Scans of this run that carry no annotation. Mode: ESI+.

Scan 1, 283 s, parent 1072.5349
{366.137, 12}
{536.245, 28}
{649.347, 20}
{650.338, 14}
{778.376, 34}
{779.389, 23}
{941.456, 16}
{942.448, 27}
{977.623, 14}
{1072.547, 100}

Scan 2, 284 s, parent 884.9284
{177.088, 10}
{229.154, 9}
{258.108, 10}
{349.148, 16}
{363.149, 21}
{434.187, 16}
{448.221, 12}
{796.889, 14}
{832.405, 9}
{884.928, 100}

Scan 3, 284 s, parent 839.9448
{216.093, 16}
{381.176, 28}
{440.206, 25}
{494.266, 29}
{539.280, 35}
{756.910, 21}
{830.437, 16}
{830.944, 36}
{831.437, 21}
{839.942, 100}

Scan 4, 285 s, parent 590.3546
{201.121, 39}
{212.103, 47}
{228.134, 47}
{229.118, 95}
{325.189, 26}
{341.217, 47}
{342.202, 92}
{441.270, 45}
{442.264, 100}
{443.270, 26}

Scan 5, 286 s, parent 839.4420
{187.072, 20}
{347.157, 17}
{349.152, 18}
{381.178, 24}
{448.212, 16}
{494.257, 16}
{756.905, 29}
{757.404, 30}
{796.885, 36}
{839.441, 100}

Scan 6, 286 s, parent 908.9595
{229.158, 22}
{415.228, 13}
{425.276, 35}
{486.232, 17}
{557.232, 18}
{614.267, 17}
{682.356, 100}
{683.360, 40}
{906.942, 13}
{907.429, 37}

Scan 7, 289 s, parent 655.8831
{201.124, 43}
{212.103, 31}
{246.087, 36}
{359.175, 73}
{442.260, 100}
{472.258, 67}
{509.266, 38}
{571.326, 64}
{572.321, 34}
{622.354, 40}

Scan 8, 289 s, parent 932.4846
{120.073, 8}
{229.159, 12}
{558.263, 8}
{559.328, 8}
{595.996, 9}
{782.273, 8}
{917.238, 10}
{917.685, 11}
{928.966, 8}
{932.488, 100}

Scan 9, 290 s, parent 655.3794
{212.104, 42}
{246.090, 40}
{325.184, 37}
{359.174, 80}
{440.286, 42}
{442.266, 66}
{472.256, 73}
{509.274, 38}
{571.324, 100}
{572.329, 34}

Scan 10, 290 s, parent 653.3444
{212.103, 32}
{246.091, 37}
{325.185, 33}
{359.173, 69}
{442.263, 100}
{472.259, 62}
{509.273, 31}
{571.325, 58}
{572.330, 27}
{622.360, 29}

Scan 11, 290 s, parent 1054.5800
{419.228, 28}
{518.295, 34}
{519.298, 23}
{631.379, 21}
{760.421, 50}
{760.481, 11}
{761.424, 21}
{923.482, 33}
{924.498, 15}
{1054.583, 100}

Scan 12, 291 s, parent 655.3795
{212.103, 34}
{246.091, 54}
{325.186, 29}
{341.219, 24}
{359.174, 100}
{442.265, 87}
{443.267, 29}
{458.240, 29}
{472.258, 73}
{571.325, 63}

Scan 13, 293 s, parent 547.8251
{120.083, 7}
{173.127, 18}
{183.145, 7}
{229.154, 100}
{230.154, 25}
{438.741, 10}
{467.214, 6}
{490.226, 6}
{490.725, 8}
{500.762, 7}

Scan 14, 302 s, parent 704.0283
{120.081, 25}
{184.074, 87}
{202.083, 33}
{229.154, 100}
{246.091, 21}
{331.142, 21}
{349.148, 61}
{448.222, 27}
{660.855, 22}
{704.028, 73}

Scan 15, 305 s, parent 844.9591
{229.117, 71}
{233.117, 44}
{234.115, 43}
{346.194, 100}
{606.813, 46}
{614.316, 66}
{615.316, 54}
{728.908, 67}
{729.405, 80}
{843.385, 47}

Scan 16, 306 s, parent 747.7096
{104.053, 18}
{120.079, 18}
{184.071, 36}
{229.151, 20}
{246.092, 67}
{333.123, 20}
{435.168, 20}
{605.548, 22}
{741.698, 21}
{747.707, 100}

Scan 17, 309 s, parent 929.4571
{281.151, 10}
{345.194, 11}
{564.309, 9}
{744.499, 7}
{786.424, 8}
{893.130, 7}
{907.591, 7}
{926.494, 7}
{927.513, 10}
{929.463, 100}

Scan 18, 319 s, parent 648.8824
{120.083, 17}
{202.083, 12}
{229.157, 100}
{230.155, 11}
{231.033, 14}
{315.161, 14}
{377.062, 12}
{428.244, 12}
{504.747, 14}
{623.568, 12}

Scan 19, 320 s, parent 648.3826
{120.077, 24}
{159.092, 13}
{202.082, 12}
{209.075, 15}
{229.152, 100}
{230.160, 13}
{428.254, 18}
{490.237, 13}
{598.358, 20}
{646.210, 13}

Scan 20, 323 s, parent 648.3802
{229.154, 100}
{230.153, 8}
{287.167, 8}
{315.164, 11}
{357.177, 9}
{428.251, 9}
{467.260, 6}
{470.261, 13}
{471.267, 6}
{598.359, 14}

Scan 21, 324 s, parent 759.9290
{136.074, 14}
{184.073, 100}
{204.086, 30}
{211.140, 13}
{244.090, 19}
{274.090, 33}
{275.093, 13}
{292.100, 18}
{366.139, 22}
{502.499, 14}

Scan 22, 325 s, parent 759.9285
{138.054, 22}
{166.086, 11}
{184.072, 100}
{185.077, 17}
{274.093, 20}
{366.139, 31}
{367.138, 15}
{520.503, 13}
{677.368, 12}
{682.555, 11}

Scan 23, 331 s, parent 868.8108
{175.088, 38}
{203.087, 35}
{260.103, 97}
{345.196, 100}
{373.193, 92}
{428.221, 28}
{504.227, 45}
{605.549, 33}
{804.418, 34}
{866.413, 31}

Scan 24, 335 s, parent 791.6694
{339.297, 6}
{410.210, 6}
{603.543, 13}
{604.547, 13}
{605.548, 100}
{606.551, 65}
{607.560, 20}
{668.095, 6}
{726.406, 6}
{781.777, 7}

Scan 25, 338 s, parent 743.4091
{184.073, 100}
{185.077, 10}
{249.164, 14}
{253.122, 9}
{263.137, 10}
{411.201, 9}
{605.555, 23}
{699.862, 9}
{731.633, 9}
{740.453, 13}

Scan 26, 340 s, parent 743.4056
{86.097, 13}
{184.072, 100}
{391.274, 8}
{455.275, 10}
{603.531, 11}
{604.573, 9}
{605.552, 14}
{606.546, 9}
{738.409, 8}
{743.413, 10}

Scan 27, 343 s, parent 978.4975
{230.111, 100}
{231.109, 12}
{359.216, 11}
{425.167, 13}
{609.860, 10}
{632.630, 10}
{790.530, 10}
{840.726, 10}
{848.977, 10}
{884.501, 10}

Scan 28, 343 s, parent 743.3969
{184.073, 100}
{243.135, 8}
{364.145, 7}
{602.524, 8}
{603.322, 9}
{603.541, 10}
{605.555, 13}
{643.378, 5}
{725.380, 6}
{740.895, 10}

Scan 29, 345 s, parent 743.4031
{129.112, 11}
{167.070, 10}
{184.072, 100}
{269.103, 11}
{603.528, 23}
{604.529, 11}
{605.554, 65}
{619.838, 10}
{659.322, 15}
{743.398, 11}

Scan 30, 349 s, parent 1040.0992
{121.085, 9}
{216.139, 8}
{229.152, 100}
{230.155, 15}
{698.405, 14}
{868.508, 13}
{869.511, 10}
{925.527, 11}
{926.015, 14}
{1031.592, 14}

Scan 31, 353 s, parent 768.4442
{184.073, 100}
{369.188, 6}
{375.205, 5}
{393.224, 5}
{650.879, 6}
{723.405, 4}
{766.438, 4}
{766.571, 12}
{766.665, 6}
{768.435, 14}

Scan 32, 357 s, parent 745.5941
{129.100, 10}
{184.073, 100}
{185.081, 8}
{603.539, 11}
{605.549, 55}
{606.556, 14}
{742.655, 6}
{743.137, 12}
{743.401, 14}
{745.589, 30}

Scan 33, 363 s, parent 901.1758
{229.153, 100}
{230.158, 23}
{461.326, 12}
{479.254, 11}
{487.208, 12}
{501.244, 12}
{688.938, 11}
{869.524, 11}
{887.519, 14}
{898.949, 11}

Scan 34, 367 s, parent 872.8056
{215.136, 17}
{343.196, 32}
{437.187, 22}
{438.201, 11}
{444.330, 12}
{454.171, 15}
{455.168, 14}
{462.340, 100}
{575.330, 17}
{833.775, 13}

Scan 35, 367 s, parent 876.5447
{101.072, 15}
{187.144, 24}
{215.141, 26}
{264.266, 46}
{282.279, 50}
{283.281, 13}
{343.196, 15}
{444.335, 35}
{462.344, 100}
{463.343, 25}

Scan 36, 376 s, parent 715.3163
{136.074, 7}
{184.072, 46}
{337.268, 7}
{339.284, 12}
{378.279, 7}
{575.509, 15}
{576.500, 7}
{687.115, 6}
{705.406, 6}
{715.315, 100}

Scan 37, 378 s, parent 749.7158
{136.075, 39}
{184.073, 89}
{249.159, 73}
{277.154, 56}
{348.189, 35}
{361.272, 76}
{605.548, 100}
{606.555, 42}
{611.534, 24}
{746.589, 27}

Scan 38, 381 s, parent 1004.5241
{136.077, 24}
{283.128, 65}
{414.170, 100}
{415.166, 19}
{513.241, 49}
{910.495, 22}
{964.493, 21}
{964.844, 36}
{998.865, 20}
{1004.513, 28}

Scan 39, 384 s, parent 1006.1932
{136.076, 28}
{283.128, 82}
{284.137, 17}
{295.113, 13}
{343.192, 13}
{414.166, 100}
{513.236, 33}
{965.165, 13}
{1004.195, 18}
{1004.528, 27}

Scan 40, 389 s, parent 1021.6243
{184.073, 32}
{185.074, 4}
{361.271, 7}
{502.293, 3}
{520.335, 100}
{521.340, 27}
{522.340, 7}
{524.270, 7}
{542.318, 4}
{543.320, 4}

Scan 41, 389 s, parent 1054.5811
{147.076, 5}
{184.064, 4}
{358.171, 100}
{359.176, 14}
{366.138, 5}
{471.248, 8}
{520.339, 13}
{521.339, 6}
{543.331, 5}
{1054.571, 16}

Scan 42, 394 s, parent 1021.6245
{104.106, 7}
{184.070, 5}
{366.135, 3}
{520.338, 100}
{521.342, 37}
{522.341, 6}
{542.320, 17}
{543.327, 5}
{544.340, 7}
{545.352, 4}

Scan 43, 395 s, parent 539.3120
{95.091, 3}
{104.106, 29}
{146.979, 4}
{184.074, 11}
{308.257, 4}
{483.248, 100}
{483.308, 4}
{484.260, 7}
{539.319, 10}

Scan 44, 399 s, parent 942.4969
{168.067, 17}
{204.089, 28}
{274.093, 22}
{292.099, 34}
{366.137, 77}
{520.507, 20}
{657.234, 100}
{658.249, 18}
{844.609, 13}
{926.689, 12}

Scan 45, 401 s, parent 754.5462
{184.073, 100}
{260.197, 4}
{268.226, 4}
{361.271, 6}
{363.287, 5}
{382.268, 24}
{383.271, 4}
{467.355, 5}
{495.355, 10}
{754.541, 65}

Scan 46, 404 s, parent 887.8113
{95.087, 8}
{184.069, 8}
{282.275, 9}
{300.290, 13}
{454.294, 9}
{625.518, 14}
{627.534, 69}
{628.537, 31}
{629.548, 100}
{630.556, 29}

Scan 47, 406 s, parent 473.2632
{99.059, 4}
{145.059, 6}
{149.010, 4}
{177.173, 5}
{195.005, 6}
{313.270, 18}
{335.115, 6}
{368.209, 5}
{415.220, 11}
{433.233, 100}

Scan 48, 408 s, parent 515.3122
{104.107, 37}
{146.984, 3}
{313.270, 9}
{459.247, 100}
{460.250, 5}
{478.327, 9}
{485.775, 5}
{486.282, 3}
{515.311, 12}

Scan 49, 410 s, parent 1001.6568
{184.073, 41}
{339.289, 17}
{340.293, 5}
{480.307, 7}
{522.354, 100}
{523.359, 24}
{524.359, 5}
{544.331, 5}

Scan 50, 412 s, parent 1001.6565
{184.072, 58}
{204.089, 8}
{339.287, 17}
{340.292, 6}
{480.303, 6}
{505.350, 5}
{522.354, 100}
{523.359, 30}
{544.341, 18}
{545.342, 7}

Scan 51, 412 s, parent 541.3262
{146.981, 32}
{155.009, 11}
{184.070, 11}
{266.079, 10}
{339.290, 34}
{340.288, 12}
{361.270, 7}
{475.211, 14}
{485.261, 100}
{541.320, 8}

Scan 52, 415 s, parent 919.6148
{339.288, 39}
{340.293, 9}
{397.273, 15}
{422.300, 12}
{440.313, 62}
{441.316, 25}
{462.297, 24}
{480.307, 100}
{481.306, 21}
{482.359, 23}

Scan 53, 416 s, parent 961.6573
{104.108, 6}
{339.287, 14}
{462.295, 9}
{480.307, 42}
{481.310, 12}
{482.358, 94}
{483.363, 19}
{522.354, 100}
{523.358, 26}
{524.362, 6}

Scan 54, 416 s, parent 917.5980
{104.107, 6}
{339.289, 41}
{340.292, 6}
{438.297, 44}
{439.302, 7}
{462.298, 17}
{480.307, 87}
{481.312, 25}
{482.359, 100}
{483.362, 18}

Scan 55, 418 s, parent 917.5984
{104.106, 7}
{339.290, 32}
{438.298, 33}
{462.297, 10}
{480.308, 52}
{480.343, 100}
{481.344, 23}
{482.358, 79}
{483.360, 13}
{522.359, 12}

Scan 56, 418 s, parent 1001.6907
{104.107, 8}
{184.074, 8}
{480.344, 59}
{481.346, 21}
{482.356, 21}
{522.355, 100}
{523.359, 33}
{524.359, 5}
{544.340, 4}
{1001.692, 30}

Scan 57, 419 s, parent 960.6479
{104.106, 7}
{184.073, 6}
{480.343, 17}
{481.350, 5}
{482.356, 6}
{522.354, 100}
{523.359, 34}
{524.364, 5}

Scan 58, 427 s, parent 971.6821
{264.267, 11}
{265.270, 11}
{506.359, 41}
{507.368, 14}
{508.375, 100}
{509.380, 40}
{510.352, 29}
{630.616, 55}
{631.621, 16}
{954.716, 18}

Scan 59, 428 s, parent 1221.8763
{184.071, 22}
{464.315, 11}
{570.348, 7}
{623.309, 17}
{754.589, 9}
{758.569, 100}
{759.568, 56}
{760.582, 37}
{761.594, 15}
{780.549, 7}

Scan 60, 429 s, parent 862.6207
{184.073, 47}
{264.267, 66}
{265.269, 30}
{282.279, 20}
{520.507, 100}
{521.505, 24}
{603.529, 70}
{604.533, 30}
{605.544, 35}
{844.609, 28}

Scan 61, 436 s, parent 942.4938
{204.088, 17}
{274.093, 46}
{292.101, 32}
{366.137, 100}
{454.148, 14}
{520.509, 26}
{521.536, 15}
{657.228, 43}
{658.230, 28}
{844.603, 10}

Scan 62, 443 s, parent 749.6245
{184.072, 100}
{185.076, 15}
{361.273, 36}
{362.274, 8}
{605.549, 29}
{606.551, 17}
{745.590, 10}
{746.595, 20}
{747.598, 8}
{749.619, 11}

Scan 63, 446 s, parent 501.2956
{164.008, 3}
{341.305, 11}
{361.272, 12}
{443.252, 16}
{461.265, 100}
{462.263, 5}
{477.234, 6}

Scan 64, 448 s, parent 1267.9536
{482.324, 14}
{524.370, 100}
{525.375, 25}
{546.352, 30}
{744.588, 60}
{745.591, 21}
{746.599, 14}
{784.583, 16}
{786.595, 22}
{1267.956, 66}

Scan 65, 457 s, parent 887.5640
{184.071, 67}
{264.265, 16}
{283.017, 17}
{341.303, 60}
{625.518, 49}
{626.512, 24}
{627.530, 87}
{628.541, 35}
{629.543, 100}
{630.550, 27}

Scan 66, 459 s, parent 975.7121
{104.106, 5}
{264.268, 7}
{466.330, 5}
{508.374, 25}
{509.374, 10}
{510.390, 100}
{511.393, 34}
{512.392, 5}
{630.621, 6}
{631.623, 4}

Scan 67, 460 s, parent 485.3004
{154.939, 4}
{176.992, 23}
{195.002, 8}
{342.302, 3}
{346.964, 3}
{445.265, 100}
{446.268, 5}
{479.240, 4}
{480.243, 4}

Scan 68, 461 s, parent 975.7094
{264.268, 18}
{265.268, 13}
{508.374, 100}
{509.376, 19}
{510.386, 56}
{511.392, 25}
{612.600, 9}
{630.608, 51}
{631.622, 29}
{632.617, 13}

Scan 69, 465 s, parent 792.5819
{184.073, 100}
{185.077, 6}
{352.284, 4}
{604.536, 4}
{605.546, 57}
{606.549, 27}
{607.552, 8}
{733.513, 5}
{792.588, 5}

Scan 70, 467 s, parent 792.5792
{184.073, 100}
{185.075, 8}
{265.251, 3}
{352.280, 4}
{604.535, 3}
{605.549, 52}
{606.551, 23}
{607.553, 5}
{733.508, 4}
{734.523, 3}

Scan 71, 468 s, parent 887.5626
{184.073, 43}
{267.269, 14}
{283.021, 13}
{341.304, 39}
{625.518, 23}
{626.530, 16}
{627.534, 100}
{628.533, 30}
{629.548, 89}
{630.556, 16}

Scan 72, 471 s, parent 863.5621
{184.072, 38}
{264.270, 20}
{265.267, 6}
{520.503, 16}
{521.513, 8}
{601.512, 7}
{603.531, 100}
{604.533, 27}
{605.548, 24}
{606.549, 6}

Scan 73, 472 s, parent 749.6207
{184.073, 100}
{185.077, 12}
{361.275, 15}
{387.289, 5}
{605.548, 9}
{606.550, 7}

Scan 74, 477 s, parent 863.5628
{184.073, 48}
{237.133, 7}
{263.238, 7}
{361.270, 7}
{520.513, 9}
{601.518, 18}
{603.535, 100}
{604.540, 29}
{605.553, 18}
{606.552, 16}

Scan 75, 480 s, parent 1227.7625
{168.067, 8}
{184.073, 8}
{366.138, 100}
{367.140, 25}
{520.520, 15}
{760.562, 7}
{784.598, 9}
{785.578, 8}
{786.600, 8}
{808.589, 9}

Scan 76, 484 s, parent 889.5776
{184.072, 41}
{283.016, 16}
{317.061, 13}
{341.301, 42}
{625.514, 14}
{627.528, 91}
{628.537, 33}
{629.547, 100}
{630.549, 58}
{631.543, 22}

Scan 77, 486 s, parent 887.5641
{184.073, 38}
{269.224, 13}
{283.018, 13}
{339.288, 12}
{341.302, 19}
{625.513, 21}
{627.530, 72}
{628.536, 20}
{629.545, 100}
{630.558, 26}

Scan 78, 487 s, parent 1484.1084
{184.075, 18}
{734.571, 28}
{735.582, 12}
{758.569, 48}
{759.573, 38}
{760.581, 100}
{761.583, 38}
{762.586, 10}
{784.588, 11}
{786.606, 10}

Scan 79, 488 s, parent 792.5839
{184.073, 100}
{185.075, 9}
{603.529, 3}
{604.536, 3}
{605.548, 33}
{606.551, 13}
{607.558, 4}
{733.516, 3}
{788.610, 3}
{792.588, 4}

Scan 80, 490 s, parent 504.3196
{86.095, 7}
{109.133, 9}
{263.044, 19}
{264.048, 9}
{319.109, 62}
{320.113, 13}
{375.174, 100}
{376.172, 31}
{431.230, 15}
{432.237, 14}

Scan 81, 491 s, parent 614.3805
{138.054, 72}
{168.066, 56}
{186.075, 24}
{204.085, 24}
{264.269, 100}
{265.269, 18}
{366.136, 22}
{502.502, 13}
{520.510, 39}
{521.510, 21}

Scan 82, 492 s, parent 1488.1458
{184.070, 15}
{734.569, 33}
{735.573, 15}
{758.568, 38}
{759.573, 23}
{760.583, 100}
{761.584, 56}
{762.588, 15}
{784.579, 9}
{786.594, 22}

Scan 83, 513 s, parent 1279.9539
{184.074, 18}
{734.578, 7}
{756.554, 5}
{758.568, 59}
{759.577, 25}
{760.587, 100}
{761.587, 43}
{762.590, 8}
{784.583, 4}
{788.624, 4}

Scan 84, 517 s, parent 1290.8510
{184.074, 40}
{564.435, 8}
{756.541, 6}
{758.569, 48}
{759.569, 33}
{760.583, 100}
{761.584, 35}
{762.589, 16}
{787.609, 4}
{808.568, 3}

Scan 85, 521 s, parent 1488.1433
{734.567, 51}
{735.571, 17}
{744.589, 13}
{758.565, 54}
{759.576, 25}
{760.582, 100}
{761.586, 57}
{762.583, 28}
{766.580, 11}
{786.594, 13}

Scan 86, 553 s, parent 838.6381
{146.983, 5}
{184.072, 100}
{185.075, 12}
{652.589, 5}
{654.555, 5}
{655.564, 7}
{776.587, 11}
{777.589, 7}
{835.670, 6}
{836.673, 7}

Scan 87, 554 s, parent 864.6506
{184.073, 100}
{185.074, 19}
{186.074, 11}
{389.288, 6}
{603.536, 16}
{604.524, 5}
{605.543, 6}
{605.578, 6}
{606.569, 6}
{864.642, 10}

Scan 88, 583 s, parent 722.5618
{184.073, 100}
{185.075, 8}
{361.274, 7}
{542.488, 10}
{543.491, 3}
{666.482, 12}
{720.558, 4}

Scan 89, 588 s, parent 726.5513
{146.980, 18}
{184.072, 26}
{337.274, 90}
{339.290, 58}
{361.274, 32}
{363.289, 23}
{542.489, 100}
{543.494, 39}
{666.482, 89}
{667.487, 37}

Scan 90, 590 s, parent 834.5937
{184.073, 100}
{185.076, 6}
{236.237, 13}
{264.267, 25}
{361.273, 7}
{474.466, 7}
{492.477, 40}
{493.478, 11}
{816.588, 7}
{834.597, 8}

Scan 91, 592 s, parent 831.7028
{184.073, 100}
{185.076, 7}
{236.236, 9}
{264.267, 14}
{474.464, 7}
{492.476, 23}
{493.479, 5}
{816.581, 4}
{828.683, 3}

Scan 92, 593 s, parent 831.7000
{184.073, 100}
{185.076, 8}
{236.237, 8}
{264.268, 11}
{492.476, 17}
{493.480, 4}
{816.573, 3}
{828.684, 4}

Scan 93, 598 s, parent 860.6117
{184.073, 100}
{185.077, 8}
{262.252, 15}
{263.257, 5}
{518.492, 22}
{519.499, 9}
{842.596, 4}
{856.708, 5}
{857.714, 8}
{858.728, 6}

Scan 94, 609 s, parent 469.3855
{97.065, 9}
{111.119, 11}
{127.078, 10}
{130.095, 9}
{147.110, 9}
{222.119, 13}
{236.144, 10}
{237.111, 13}
{433.293, 10}
{469.384, 100}

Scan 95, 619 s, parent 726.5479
{184.072, 89}
{337.271, 75}
{339.288, 58}
{361.273, 34}
{364.256, 20}
{392.290, 20}
{542.490, 65}
{543.489, 21}
{666.480, 100}
{667.485, 37}

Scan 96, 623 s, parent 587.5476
{124.088, 6}
{131.061, 3}
{137.058, 4}
{184.074, 3}
{195.136, 3}
{227.129, 3}
{354.298, 3}
{529.344, 4}
{585.491, 6}
{587.544, 100}

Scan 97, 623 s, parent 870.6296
{184.073, 100}
{687.575, 7}
{688.611, 8}
{810.549, 8}
{811.562, 24}
{812.571, 6}
{813.575, 15}
{814.570, 13}
{815.584, 18}
{870.636, 35}

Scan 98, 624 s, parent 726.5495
{184.073, 100}
{337.271, 52}
{339.288, 47}
{361.273, 17}
{363.289, 16}
{542.485, 51}
{543.489, 31}
{585.515, 19}
{666.481, 49}
{667.486, 18}

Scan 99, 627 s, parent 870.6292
{184.072, 100}
{409.216, 8}
{568.198, 5}
{691.590, 6}
{810.549, 6}
{811.560, 12}
{812.556, 12}
{813.565, 14}
{813.619, 9}
{815.589, 6}

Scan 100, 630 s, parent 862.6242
{184.073, 100}
{185.079, 6}
{264.271, 11}
{389.303, 8}
{675.529, 9}
{676.531, 6}
{800.535, 7}
{801.522, 8}
{859.604, 13}
{862.621, 10}

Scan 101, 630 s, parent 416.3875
{109.097, 4}
{122.093, 8}
{132.093, 5}
{150.089, 17}
{151.087, 5}
{169.047, 5}
{171.121, 5}
{194.095, 5}
{209.079, 5}
{416.391, 100}

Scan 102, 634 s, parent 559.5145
{121.061, 2}
{123.039, 3}
{161.095, 1}
{183.063, 2}
{184.074, 2}
{289.146, 2}
{320.188, 2}
{361.153, 2}
{557.495, 2}
{559.515, 100}

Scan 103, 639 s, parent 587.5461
{94.046, 7}
{237.110, 7}
{261.177, 6}
{282.281, 8}
{295.125, 8}
{469.358, 8}
{529.456, 13}
{584.526, 7}
{585.464, 20}
{587.543, 100}

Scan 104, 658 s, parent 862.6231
{184.072, 100}
{264.268, 80}
{265.272, 20}
{502.491, 21}
{520.506, 84}
{521.512, 38}
{794.601, 14}
{844.614, 20}
{845.628, 12}
{862.623, 22}

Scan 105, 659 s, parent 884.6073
{184.072, 60}
{185.074, 15}
{356.086, 6}
{538.511, 10}
{556.513, 6}
{557.531, 11}
{821.641, 10}
{880.711, 5}
{881.737, 10}
{884.606, 100}

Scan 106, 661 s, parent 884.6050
{184.073, 90}
{187.035, 19}
{453.331, 69}
{454.341, 15}
{455.335, 5}
{557.525, 7}
{880.700, 5}
{881.729, 5}
{882.719, 7}
{884.600, 100}

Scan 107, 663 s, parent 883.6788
{184.073, 41}
{185.078, 4}
{187.036, 15}
{453.334, 100}
{454.339, 28}
{455.343, 8}
{556.533, 6}
{880.710, 5}

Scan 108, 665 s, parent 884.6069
{184.074, 15}
{185.075, 3}
{187.034, 2}
{453.340, 7}
{454.331, 1}
{557.534, 2}
{880.705, 2}
{881.727, 2}
{882.746, 2}
{884.609, 100}

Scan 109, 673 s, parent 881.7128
{184.072, 100}
{185.076, 4}
{878.694, 8}
{879.695, 4}
{881.707, 4}

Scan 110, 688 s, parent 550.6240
{99.085, 61}
{151.107, 62}
{155.105, 62}
{180.078, 59}
{297.305, 80}
{304.221, 69}
{305.212, 61}
{349.196, 78}
{450.413, 60}
{547.358, 100}

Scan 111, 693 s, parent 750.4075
{184.073, 100}
{185.076, 12}
{186.077, 4}
{709.380, 23}
{710.384, 11}
{711.381, 11}
{746.609, 4}

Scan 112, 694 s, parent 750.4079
{184.074, 100}
{185.077, 11}
{186.079, 3}
{709.383, 28}
{710.385, 12}
{711.381, 15}
{712.383, 4}
{746.609, 6}
{747.613, 4}
{748.615, 4}

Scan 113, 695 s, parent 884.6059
{184.073, 12}
{185.076, 2}
{279.131, 1}
{347.087, 1}
{355.317, 1}
{546.518, 1}
{880.713, 1}
{881.714, 1}
{882.714, 1}
{884.603, 100}

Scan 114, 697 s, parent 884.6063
{184.074, 14}
{185.073, 2}
{320.129, 1}
{327.146, 1}
{821.654, 1}
{880.685, 1}
{880.725, 1}
{880.847, 1}
{881.783, 1}
{884.607, 100}

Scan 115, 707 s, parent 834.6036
{146.980, 26}
{184.072, 100}
{207.997, 11}
{649.519, 9}
{707.487, 11}
{773.493, 10}
{773.533, 15}
{776.604, 12}
{832.583, 17}
{834.613, 13}

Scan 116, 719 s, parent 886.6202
{123.042, 4}
{124.122, 3}
{184.073, 27}
{185.078, 4}
{283.012, 5}
{702.261, 4}
{883.752, 4}
{884.606, 72}
{884.747, 4}
{886.619, 100}

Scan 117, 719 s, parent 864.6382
{184.073, 95}
{264.270, 91}
{284.296, 29}
{520.508, 89}
{521.516, 42}
{522.519, 94}
{523.526, 34}
{540.534, 100}
{541.537, 25}
{844.602, 19}

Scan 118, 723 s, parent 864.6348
{184.069, 43}
{264.268, 91}
{502.498, 30}
{520.505, 75}
{521.514, 46}
{522.520, 69}
{523.525, 26}
{540.534, 100}
{541.544, 39}
{862.631, 25}

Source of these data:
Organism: Homo sapiens
MS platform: maXis
Study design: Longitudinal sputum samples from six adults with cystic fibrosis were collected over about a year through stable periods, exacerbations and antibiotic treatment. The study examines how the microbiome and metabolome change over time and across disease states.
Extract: ethyl acetate and methanol
Method: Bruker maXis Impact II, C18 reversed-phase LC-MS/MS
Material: sputum
Clinical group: cystic fibrosis
Dataset: Longitudinal CF Sputum Samples
